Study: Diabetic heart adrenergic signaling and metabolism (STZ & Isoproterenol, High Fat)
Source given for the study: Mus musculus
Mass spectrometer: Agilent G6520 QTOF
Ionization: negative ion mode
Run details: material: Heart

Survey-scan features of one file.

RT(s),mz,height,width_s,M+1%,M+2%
1185,273.881,6.4e2,11,-,-
1185,257.820,5.7e2,9,-,-
1186,247.042,9.9e2,12,-,-
1186,230.916,8.0e2,32,-,-
1186,1122.024,7.6e2,12,-,-
1187,321.194,6.1e2,33,-,-
1187,365.898,5.7e2,13,-,-
1188,408.283,1.2e3,60,-,-
1189,435.281,1.2e3,36,-,-
1189,309.100,7.7e2,29,-,-
1190,603.961,9.8e2,73,-,-
1190,363.080,7.5e2,8,-,-
1190,211.931,6.5e2,35,-,-
1190,275.106,6.4e2,15,-,-
1191,116.929,9.9e2,41,-,-
1191,138.940,9.1e2,47,-,-
1191,289.061,6.0e2,11,-,-
1192,176.897,1.2e3,7,-,-
1192,419.034,1.1e3,9,-,-
1192,477.268,9.1e2,71,-,-
1192,120.039,6.0e2,37,-,-
1193,390.252,1.1e3,8,40,-
1193,416.271,8.7e2,48,-,-
1194,176.046,9.5e2,34,-,-
1194,233.061,8.4e2,6,-,-
1195,255.822,6.4e2,16,-,-
1195,504.305,5.9e2,11,-,-
1195,464.266,5.7e2,8,-,-
1196,260.919,1.1e3,50,-,-
1196,711.942,8.0e2,111,-,-
1197,1010.007,6.9e2,37,-,-
1197,635.361,6.7e2,23,-,-
1197,530.320,6.5e2,103,-,-
1198,938.997,9.3e2,256,-,-
1198,247.046,8.6e2,19,-,-
1198,316.886,5.6e2,13,-,-
1199,476.334,7.9e2,33,-,-
1199,397.863,6.6e2,15,-,-
1201,380.908,6.0e2,7,-,-
1202,337.902,1.3e3,11,-,-
1202,330.918,9.1e2,30,-,-
1202,435.290,8.9e2,15,-,-
1202,195.911,8.2e2,11,-,-
1202,395.872,5.6e2,7,-,-
1203,137.936,5.8e2,24,-,-
1204,459.309,6.7e2,14,-,-
1205,197.958,6.9e2,10,-,-
1206,289.913,1.2e3,30,-,-
1206,473.283,9.1e2,6,-,-
1206,235.923,8.9e2,37,-,-
1206,316.882,5.8e2,11,-,-
1207,432.267,6.2e2,12,-,-
1209,364.237,8.5e2,44,-,-
1209,278.155,6.9e2,33,-,-
1209,515.290,6.3e2,25,-,-
1212,325.019,8.2e2,12,-,-
1212,350.860,7.9e2,24,-,-
1212,255.822,6.0e2,17,-,-
1213,216.916,7.1e2,23,-,-
1213,397.866,6.5e2,34,-,-
1214,314.908,8.4e2,22,-,-
1216,283.264,1.0e3,60,-,-
1218,450.309,7.8e2,44,-,-
1218,174.058,7.5e2,32,-,-
1218,490.300,5.6e2,11,-,-
1220,176.896,1.0e3,29,-,-
1220,581.369,7.3e2,4,51,-
1220,276.934,5.9e2,26,-,-
1220,195.812,5.6e2,29,-,-
1220,395.869,5.6e2,23,-,-
1221,1010.003,6.4e2,59,-,-
1221,318.889,5.8e2,5,-,-
1221,176.047,5.6e2,8,-,-
1222,352.859,1.1e3,25,-,-
1222,330.926,7.8e2,7,-,-
1222,476.329,6.6e2,9,-,-
1223,235.923,9.5e2,88,-,-
1224,365.891,9.2e2,31,-,-
1224,350.862,8.3e2,22,-,-
1224,379.920,5.8e2,7,-,-
1225,325.023,9.6e2,16,-,-
1226,434.301,1.2e3,18,-,-
1226,247.044,9.1e2,16,-,-
1226,828.984,8.6e2,9,-,-
1226,270.905,8.2e2,18,-,-
1226,515.281,5.8e2,10,-,-
1227,473.273,9.4e2,20,-,-
1227,318.883,6.7e2,7,-,-
1227,442.868,6.4e2,47,-,-
1228,504.301,7.8e2,6,-,-
1228,365.895,6.5e2,7,-,-
1229,581.367,8.1e2,35,-,-
1229,230.918,7.3e2,26,-,-
1229,418.240,6.7e2,17,-,-
1230,959.973,1.1e3,190,-,-
1230,116.072,5.6e2,23,-,-
1231,390.255,1.2e3,44,-,-
1231,338.896,1.2e3,71,-,-
1231,473.282,8.4e2,26,-,-
1231,216.916,6.1e2,19,-,-
1231,197.954,5.6e2,10,-,-
1232,293.893,1.2e3,11,-,-
1234,156.948,1.3e3,101,-,-
1234,176.045,9.8e2,38,-,-
1234,476.335,6.6e2,10,-,-
1235,297.823,1.1e3,71,-,-
1235,176.896,9.3e2,9,-,-
1235,346.878,5.7e2,4,-,-
1236,828.991,1.0e3,138,-,-
1236,330.921,8.5e2,14,-,-
1236,416.274,7.2e2,25,-,-
1236,474.842,6.1e2,51,-,-
1238,475.296,6.9e2,27,-,-
1239,209.935,1.2e3,48,-,-
1240,290.907,1.2e3,49,-,-
1241,325.019,9.1e2,14,-,-
1241,318.887,7.4e2,36,-,-
1243,462.275,7.4e2,7,-,-
1243,215.915,7.0e2,33,-,-
1244,490.284,6.2e2,6,-,-
1245,463.274,1.3e3,20,-,-
1245,255.234,1.0e3,32,-,-
1245,138.940,9.4e2,46,-,-
1245,302.927,6.3e2,19,-,-
1245,505.279,5.8e2,22,-,-
1245,212.929,5.6e2,25,-,-
1247,289.911,1.2e3,38,-,-
1247,635.356,7.2e2,35,-,-
1247,216.913,6.8e2,16,-,-
1247,141.017,6.1e2,43,-,-
1248,316.884,6.0e2,42,-,-
1249,581.362,7.2e2,9,-,-
1249,384.033,6.6e2,9,-,-
1249,491.259,6.5e2,10,-,-
1249,439.874,6.4e2,19,-,-
1251,503.278,9.9e2,75,-,-
1251,260.921,9.5e2,47,-,-
1251,283.264,9.4e2,102,-,-
1251,447.270,8.3e2,10,-,-
1251,1040.036,7.2e2,125,-,-
1251,462.265,6.7e2,6,-,-
1251,120.039,6.2e2,61,-,-
1251,505.271,5.7e2,8,-,-
1252,230.916,8.4e2,45,-,-
1252,278.152,6.5e2,8,-,-
1252,318.881,6.4e2,10,-,-
1252,418.240,6.3e2,5,-,-
1253,330.917,8.0e2,24,-,-
1253,276.932,6.7e2,17,-,-
1253,465.254,5.8e2,16,-,-
1254,380.906,7.9e2,48,-,-
1254,216.917,7.4e2,22,-,-
1255,294.888,1.1e3,7,-,-
1255,177.898,8.7e2,16,-,-
1256,603.960,1.1e3,102,-,-
1256,428.836,9.0e2,13,-,-
1256,938.996,8.8e2,202,-,-
1257,135.895,8.9e2,14,-,-
1257,338.898,8.3e2,8,-,-
1257,440.877,8.2e2,15,-,-
1257,462.272,8.0e2,53,-,-
1258,270.894,1.2e3,12,-,-
1258,192.911,9.9e2,24,-,-
1258,177.034,6.6e2,7,-,-
1258,423.280,6.3e2,11,-,-
1258,501.271,5.8e2,17,-,-
1259,365.892,7.6e2,51,-,-
1259,174.060,6.6e2,37,-,-
1259,473.280,6.5e2,13,-,-
1259,219.845,5.9e2,18,-,-
1260,711.940,7.3e2,47,-,-
1261,159.893,9.4e2,13,-,-
1261,435.284,8.4e2,40,-,-
1262,318.889,7.7e2,10,-,-
1262,275.882,7.5e2,14,-,-
1262,134.970,5.9e2,7,-,-
1263,581.361,6.8e2,19,-,-
1265,330.919,8.4e2,22,-,-
1265,416.270,7.0e2,31,-,-
1265,281.253,6.5e2,10,-,-
1266,195.032,7.6e2,39,-,-
1266,474.840,6.9e2,12,-,-
1266,432.270,6.2e2,15,-,-
1266,177.038,5.7e2,11,-,-
1267,138.941,9.5e2,20,-,-
1267,505.274,5.9e2,6,-,-
1268,477.275,6.5e2,22,-,-
1268,197.903,5.8e2,26,-,-
1269,338.895,9.3e2,13,-,-
1270,278.157,6.1e2,7,-,-
1271,390.259,6.7e2,8,-,-
1273,473.281,6.7e2,16,-,-
1273,398.867,6.4e2,9,-,-
1273,141.017,5.9e2,18,-,-
1274,197.957,8.0e2,34,-,-
1275,209.935,1.1e3,66,-,-
1275,325.020,7.2e2,26,-,-
1277,423.274,7.5e2,78,39,-
1277,515.282,6.9e2,13,-,-
1277,474.845,5.9e2,10,-,-
